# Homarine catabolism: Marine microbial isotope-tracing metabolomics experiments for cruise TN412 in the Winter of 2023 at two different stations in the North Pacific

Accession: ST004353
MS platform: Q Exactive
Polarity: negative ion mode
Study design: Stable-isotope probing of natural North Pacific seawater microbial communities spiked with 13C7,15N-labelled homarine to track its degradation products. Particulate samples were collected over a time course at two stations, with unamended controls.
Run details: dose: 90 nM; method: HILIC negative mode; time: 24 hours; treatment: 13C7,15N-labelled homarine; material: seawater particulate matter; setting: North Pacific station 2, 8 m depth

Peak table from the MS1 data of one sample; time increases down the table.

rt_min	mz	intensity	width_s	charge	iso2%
19.44	242.105	4.7e4	25	-	-
19.45	126.030	8.6e4	28	-	-
19.45	148.062	5.4e4	44	-	-
19.45	153.030	5.2e4	26	-	-
19.47	232.084	6.5e4	23	-	-
19.47	61.037	5.9e4	19	-	-
19.47	142.962	4.9e4	25	-	-
19.49	218.105	4.6e4	47	-	-
19.52	182.056	5.2e4	37	-	-
19.53	81.045	5.5e5	17	-	-
19.53	121.040	3.4e5	22	-	-
19.53	107.037	8.4e4	22	-	-
19.53	162.030	8.0e4	10	-	-
19.53	173.104	7.6e4	21	-	-
19.53	168.077	5.3e4	57	-	-
19.55	128.034	4.9e4	36	-	-
19.57	84.027	1.1e5	11	-	-
19.57	219.088	5.9e4	35	-	-
19.57	92.013	5.2e4	29	-	-
19.57	135.038	4.7e4	24	-	-
19.60	103.029	5.6e4	20	-	-
19.60	211.945	4.6e4	8	-	-
19.63	61.027	5.5e4	10	-	-
19.64	138.019	5.3e4	50	-	-
19.66	81.045	5.6e5	6	-	-
19.66	241.084	5.9e4	46	-	-
19.66	61.004	5.4e4	9	-	-
19.66	192.077	4.8e4	19	-	-
19.67	322.919	5.8e4	61	-	-
19.69	82.040	5.4e5	177	-	-
19.69	220.084	5.9e4	29	-	-
19.69	99.055	5.7e4	59	-	-
19.69	155.045	5.6e4	63	-	-
19.69	190.062	5.6e4	61	-	-
19.71	123.055	4.1e5	58	-	-
19.71	113.035	1.9e5	23	-	-
19.71	98.035	1.4e5	58	-	-
19.71	177.041	7.5e4	12	-	-
19.71	180.077	6.5e4	22	-	-
19.71	153.030	5.3e4	11	-	-
19.71	237.089	4.6e4	24	-	-
19.72	117.020	1.2e5	12	-	-
19.72	200.094	9.7e4	28	-	-
19.72	155.036	6.0e4	26	-	-
19.72	170.047	5.0e4	25	-	-
19.72	206.068	4.6e4	8	-	-
19.74	61.027	6.7e4	13	-	-
19.77	116.024	2.2e5	51	-	-
19.77	149.962	5.5e4	165	-	-
19.77	174.974	5.4e4	18	-	-
19.77	119.043	5.1e4	30	-	-
19.77	156.041	5.1e4	46	-	-
19.77	256.911	4.6e4	7	-	-
19.79	76.987	3.8e5	9	-	-
19.79	108.019	3.7e5	27	-	-
19.79	73.016	1.2e5	18	-	-
19.79	135.030	1.2e5	58	-	-
19.79	115.014	6.0e4	23	-	-
19.79	96.044	5.8e4	51	-	-
19.79	222.930	5.5e4	21	-	-
19.79	61.036	5.5e4	21	-	-
19.79	126.019	5.0e4	33	-	-
19.79	234.100	4.6e4	7	-	-
19.80	124.014	5.1e4	5	-	-
19.80	215.094	5.1e4	13	-	-
19.80	180.041	4.6e4	9	-	-
19.85	318.858	5.3e4	6	-	-
19.86	61.017	4.4e5	10	-	-
19.88	178.915	5.0e4	7	-	-
19.91	90.009	3.1e5	10	-	-
19.91	61.017	2.7e5	19	-	-
19.93	211.073	5.2e4	54	-	-
19.94	61.002	1.5e5	7	-	-
19.94	61.027	6.8e4	20	-	-
19.96	96.019	4.8e4	41	-	-
19.99	61.036	6.4e4	12	-	-
19.99	246.930	4.8e4	27	-	-
20.02	253.903	5.1e4	49	-	-
20.08	100.003	8.2e4	56	-	-
20.08	167.057	6.6e4	14	-	-
20.08	218.068	6.2e4	36	-	-
20.08	168.041	5.4e4	21	-	-
20.08	119.048	5.0e4	23	-	-
20.08	109.003	4.9e4	35	-	-
20.11	61.017	2.9e5	7	-	-
20.11	61.036	6.3e4	19	-	-
20.14	96.959	1.5e5	103	-	-
20.16	245.914	6.1e4	48	-	-
20.17	81.045	4.8e5	7	-	-
20.17	107.024	4.5e5	49	-	-
20.19	61.004	7.2e4	15	-	-
20.19	107.037	6.7e4	19	-	-
20.19	92.013	4.9e4	38	-	-
20.21	257.921	4.6e4	22	-	-
20.24	61.002	1.3e5	18	-	-
20.24	198.956	8.8e4	46	-	-
20.25	181.072	5.0e4	15	-	-
20.25	178.073	4.7e4	26	-	-
20.27	61.017	5.2e5	6	-	-
20.27	81.045	5.1e5	26	-	-
20.27	272.925	7.8e4	130	-	-
20.27	135.038	5.1e4	31	-	-
20.28	122.967	5.0e4	39	-	-
20.31	76.987	3.3e5	7	-	-
20.31	112.998	4.8e4	44	-	-
20.33	61.017	3.1e5	6	-	-
20.35	61.036	6.5e4	19	-	-
20.35	71.013	4.9e4	12	-	-
20.39	135.944	3.5e5	53	-	-
20.42	217.073	5.1e4	95	-	-
20.47	188.954	7.6e4	103	-	-
20.49	132.983	4.9e5	114	-	-
20.53	61.036	4.8e4	6	-	-
20.58	61.027	6.7e4	23	-	-
20.59	246.930	5.1e4	21	-	-
20.63	265.910	6.6e4	27	-	-
20.66	82.029	4.9e5	5	-	-
20.66	115.014	5.1e4	23	-	-
20.67	274.909	4.8e4	34	-	-
20.69	132.039	4.7e4	11	-	-
20.72	61.036	6.3e4	15	-	-
20.77	222.915	4.9e4	194	-	-
20.78	146.046	5.8e4	21	-	-
20.78	123.067	5.4e4	18	-	-
20.78	218.068	5.2e4	16	-	-
20.78	182.047	5.2e4	25	-	-
20.78	96.019	5.1e4	19	-	-
20.80	230.967	4.6e4	10	-	-
20.81	61.003	1.0e5	7	-	-
20.84	243.100	5.5e4	10	-	-
20.84	241.084	5.4e4	10	-	-
20.84	215.094	5.4e4	34	-	-
20.86	107.024	4.6e5	13	-	-
20.86	135.030	1.3e5	11	-	-
20.86	117.020	1.2e5	11	-	-
20.86	214.933	8.7e4	109	-	-
20.86	61.027	8.6e4	15	-	-
20.86	237.089	6.0e4	19	-	-
20.86	119.048	5.0e4	14	-	-
20.86	164.057	4.9e4	15	-	-
20.86	229.084	4.8e4	53	-	-
20.91	102.055	4.8e4	70	-	-
20.94	226.073	5.1e4	75	-	-
20.95	61.002	1.4e5	7	-	-
20.97	123.030	5.9e4	65	-	-
20.98	121.040	3.4e5	72	-	-
21.02	115.075	1.9e5	202	-	-
21.02	94.992	1.1e5	60	-	-
21.02	61.027	6.3e4	7	-	-
21.05	122.966	9.9e4	7	-	-
21.06	61.027	5.9e4	10	-	-
21.06	188.094	5.0e4	24	-	-
21.06	253.903	4.6e4	43	-	-
21.09	141.001	8.0e4	14	-	-
21.09	61.005	6.3e4	11	-	-
21.09	203.928	5.1e4	41	-	-
21.11	108.019	4.7e5	15	-	-
21.11	76.987	3.4e5	6	-	-
21.11	94.003	1.6e5	3	-	-
21.11	182.056	6.1e4	47	-	-
21.11	137.071	5.8e4	15	-	-
21.11	126.019	4.8e4	14	-	-
21.11	119.043	4.6e4	7	-	-
21.12	95.024	5.0e5	22	-	-
21.12	123.055	4.3e5	174	-	-
21.12	93.008	3.9e5	36	-	-
21.12	241.084	6.0e4	14	-	-
21.12	127.014	4.6e4	31	-	-
21.16	61.010	4.9e4	18	-	-
21.22	117.020	1.2e5	7	-	-
21.22	199.073	6.8e4	41	-	-
21.22	71.013	6.0e4	31	-	-
21.22	61.037	5.3e4	6	-	-
21.22	69.016	5.0e4	22	-	-
21.23	64.005	4.6e4	9	-	-
21.25	87.044	2.1e5	44	-	-
21.25	121.029	1.0e5	35	-	-
21.25	63.999	7.3e4	181	-	-
21.25	246.930	5.6e4	32	-	-
21.25	168.077	5.4e4	25	-	-
21.26	66.017	5.4e4	11	-	-
21.26	112.998	4.8e4	35	-	-
21.28	61.017	3.5e5	5	-	-
21.31	61.001	4.1e5	359	-	-
21.31	61.005	7.6e4	7	-	-
21.33	94.979	5.2e5	43	-	-
21.36	76.987	5.5e5	4	-	-
21.36	130.040	5.4e5	195	-	-
21.36	107.024	5.2e5	40	-	-
21.36	121.040	3.6e5	30	-	-
21.36	111.055	2.8e5	11	-	-
21.36	144.056	2.4e5	99	-	-
21.36	139.050	1.6e5	82	-	-
21.36	137.046	1.3e5	6	-	-
21.36	94.040	9.9e4	6	-	-
21.36	243.100	6.3e4	33	-	-
21.36	123.038	5.4e4	11	-	-
21.36	255.100	5.2e4	47	-	-
21.36	229.084	4.6e4	16	-	-
21.37	121.059	5.7e4	90	-	-
21.37	155.045	5.7e4	66	-	-
21.37	127.014	5.0e4	67	-	-
21.37	69.016	4.7e4	6	-	-
21.39	208.950	4.9e4	108	-	-
21.39	215.009	4.8e4	48	-	-
21.40	213.089	6.1e4	7	-	-
21.42	172.070	5.0e4	28	-	-
21.47	118.040	3.5e5	5	-	-
21.50	186.933	7.8e4	6	-	-
21.51	61.017	3.7e5	9	-	-
21.51	61.004	6.1e4	9	-	-
21.54	81.045	5.1e5	6	-	-
21.54	206.068	4.9e4	9	-	-
21.54	188.094	4.8e4	18	-	-
21.54	255.100	4.6e4	58	-	-
21.56	61.036	7.5e4	52	-	-
21.56	229.084	5.1e4	18	-	-
21.59	61.017	1.9e5	7	-	-
21.62	61.003	9.2e4	5	-	-
21.64	125.071	6.2e4	15	-	-
21.64	219.088	5.8e4	17	-	-
21.64	123.067	5.5e4	42	-	-
21.64	66.017	5.2e4	8	-	-
21.64	156.041	4.8e4	13	-	-
21.65	107.024	5.1e5	7	-	-
21.65	121.040	3.4e5	39	-	-
21.65	99.019	2.6e5	38	-	-
21.65	96.008	1.9e5	68	-	-
21.65	114.019	1.6e5	95	-	-
21.65	110.043	1.4e5	35	-	-
21.65	181.073	7.3e4	6	-	-
21.67	87.044	1.7e5	126	-	-
21.67	191.093	8.0e4	23	-	-
21.67	118.004	7.2e4	6	-	-
21.67	190.062	6.1e4	69	-	-
21.67	189.041	6.1e4	49	-	-
21.68	211.073	5.3e4	52	-	-
21.72	81.045	5.3e5	4	-	-
21.72	148.062	7.0e4	33	-	-
21.72	244.084	6.7e4	21	-	-
21.75	117.091	4.6e4	35	-	-
21.76	99.055	5.9e4	37	-	-
21.78	61.017	3.5e5	9	-	-
21.78	222.930	5.0e4	7	-	-
21.78	80.011	5.0e4	9	-	-
21.79	214.080	9.6e4	21	-	-
21.79	241.084	5.4e4	26	-	-
21.79	144.019	5.3e4	58	-	-
21.82	132.983	4.9e5	44	-	-
21.84	274.909	5.7e4	13	-	-
21.84	218.105	4.9e4	13	-	-
21.87	84.019	1.9e5	7	-	-
21.87	96.056	1.7e5	7	-	-
21.87	220.084	5.7e4	47	-	-
21.89	61.115	1.9e5	25	-	-
21.89	93.019	5.8e4	8	-	-
21.89	78.918	4.8e4	65	-	-
21.90	245.914	7.2e4	10	-	-
21.90	61.027	6.6e4	69	-	-
21.90	215.010	5.5e4	17	-	-
21.90	112.998	5.3e4	26	-	-
21.92	80.964	4.0e5	227	-	-
21.92	135.038	8.8e4	13	-	-
21.92	85.003	8.6e4	9	-	-
21.92	164.057	6.2e4	33	-	-
21.92	146.046	5.5e4	52	-	-
21.92	230.068	5.3e4	17	-	-
21.92	109.003	5.2e4	58	-	-
21.92	68.024	5.1e4	11	-	-
21.92	180.041	4.9e4	34	-	-
21.92	83.032	4.6e4	6	-	-
21.92	112.003	4.6e4	15	-	-
21.95	115.075	2.3e5	24	-	-
21.95	61.006	5.7e4	6	-	-
21.96	94.979	4.7e5	4	-	-
21.96	140.046	2.2e5	55	-	-
21.99	150.066	4.5e5	245	-	-
21.99	111.019	3.0e5	84	-	-
21.99	108.056	1.7e5	172	-	-
21.99	229.084	4.9e4	11	-	-
21.99	173.977	4.7e4	36	-	-
22.07	211.074	5.4e4	7	-	-
22.07	245.914	4.8e4	49	-	-
22.07	119.043	4.6e4	13	-	-
22.18	117.020	1.4e5	68	-	-
22.18	108.039	1.0e5	98	-	-
22.18	61.037	5.0e4	7	-	-
22.20	253.903	5.7e4	22	-	-
22.21	121.028	8.0e4	20	-	-
22.24	100.039	1.5e5	83	-	-
22.24	109.941	1.2e5	52	-	-
22.24	230.105	7.4e4	14	-	-
22.24	218.104	4.7e4	22	-	-
22.26	98.024	3.8e5	112	-	-
22.26	164.082	9.8e4	44	-	-
22.26	119.048	5.2e4	27	-	-
22.27	61.001	3.3e5	7	-	-
22.27	96.056	1.5e5	72	-	-
22.27	228.089	1.0e5	36	-	-
22.27	107.037	9.8e4	25	-	-
22.27	210.078	8.6e4	17	-	-
22.27	143.035	7.8e4	59	-	-
22.27	203.928	6.3e4	33	-	-
22.27	83.032	6.3e4	13	-	-
22.27	124.059	5.3e4	21	-	-
22.27	178.073	5.1e4	32	-	-
22.27	163.051	4.6e4	26	-	-
22.27	239.105	4.6e4	15	-	-
22.27	164.057	4.6e4	85	-	-
22.29	121.051	5.6e5	48	-	-
22.29	118.040	5.2e5	61	1	-
22.29	93.008	4.4e5	127	-	-
22.29	115.029	9.4e4	62	-	-
22.29	183.067	8.4e4	25	-	-
22.29	155.036	7.0e4	29	-	-
22.29	164.065	5.3e4	17	-	-
22.31	90.009	5.4e5	90	-	-
22.31	158.046	1.1e5	19	-	-
22.31	240.089	5.3e4	16	-	-
22.32	211.073	5.2e4	51	-	-
22.32	188.094	4.8e4	37	-	-
22.35	61.017	3.7e5	7	-	-
22.35	214.081	1.2e5	48	-	-
22.35	147.030	1.2e5	43	-	-
22.35	226.073	7.1e4	21	-	-
22.35	241.084	5.6e4	23	-	-
22.35	103.029	5.2e4	73	-	-
22.37	184.937	1.4e5	98	-	-
22.37	61.027	6.9e4	16	-	-
22.38	107.024	5.2e5	15	-	-
22.38	82.040	4.8e5	91	-	-
22.40	131.043	5.1e4	62	-	-
22.46	265.910	5.9e4	104	-	-
22.49	100.984	1.7e5	83	-	-
22.51	111.936	4.8e4	21	-	-
22.52	135.944	4.6e5	138	-	-
22.57	137.940	2.0e5	159	-	-
22.57	192.089	4.9e4	8	-	-
22.57	139.062	4.6e4	28	-	-
22.62	61.002	1.6e5	7	-	-
22.62	107.037	8.7e4	9	-	-
22.62	61.027	5.7e4	21	-	-
22.63	76.987	5.2e5	7	-	-
22.68	274.909	5.8e4	19	-	-
22.68	122.043	4.6e4	18	-	-
22.71	134.981	1.3e5	14	-	-
22.73	98.024	3.5e5	12	-	-
22.73	61.027	5.1e4	15	-	-
22.73	218.105	5.1e4	26	-	-
22.74	94.979	5.0e5	62	-	-
22.74	122.967	8.1e4	7	-	-
22.74	80.011	5.5e4	6	-	-
22.76	112.985	4.6e4	12	-	-
22.77	107.024	5.0e5	24	-	-
22.88	76.990	4.4e5	455	-	-
22.88	244.084	6.3e4	20	-	-
22.88	241.084	6.1e4	35	-	-
22.88	178.073	4.9e4	22	-	-
22.88	134.054	4.6e4	39	-	-
22.91	61.017	3.8e5	6	-	-
22.96	87.008	1.1e5	103	-	-
22.99	162.959	1.8e5	7	-	-
22.99	228.932	1.2e5	6	-	-
23.01	94.004	1.4e5	10	-	-
23.01	126.030	9.9e4	33	-	-
23.01	215.093	5.2e4	21	-	-
23.01	230.105	4.7e4	16	-	-
23.02	191.975	8.5e4	32	-	-
23.02	142.061	4.6e4	7	-	-
23.04	139.014	5.3e4	25	-	-
23.05	105.045	5.5e5	17	-	-
23.05	117.020	1.4e5	29	-	-
23.05	102.019	5.6e4	12	-	-
23.05	166.952	5.6e4	12	-	-
23.05	61.027	5.3e4	17	-	-
23.07	132.019	7.4e4	34	-	-
23.08	206.952	1.8e5	76	-	-
23.08	96.969	1.4e5	35	-	-
23.08	61.036	7.4e4	102	-	-
23.08	208.950	6.9e4	31	-	-
23.08	174.940	6.6e4	47	-	-
23.08	222.930	5.5e4	52	-	-
23.13	61.017	2.8e5	7	-	-
23.13	190.974	1.8e5	64	-	-
23.13	190.918	7.0e4	81	-	-
23.15	150.959	8.3e4	85	-	-
23.18	164.939	5.5e4	74	-	-
23.19	99.019	4.0e5	48	-	-
23.19	61.003	9.2e4	13	-	-
23.21	207.953	5.6e4	39	-	-
23.24	148.961	4.6e5	135	-	-
23.24	61.017	3.4e5	5	-	-
23.25	76.990	5.3e5	43	-	-
23.25	192.972	8.1e4	36	-	-
23.27	61.027	5.6e4	37	-	-
23.29	75.993	4.5e5	539	-	-
23.29	133.984	2.0e5	87	-	-
23.29	214.080	7.7e4	43	-	-
23.32	61.010	5.3e4	14	-	-
23.33	61.005	6.1e4	15	-	-
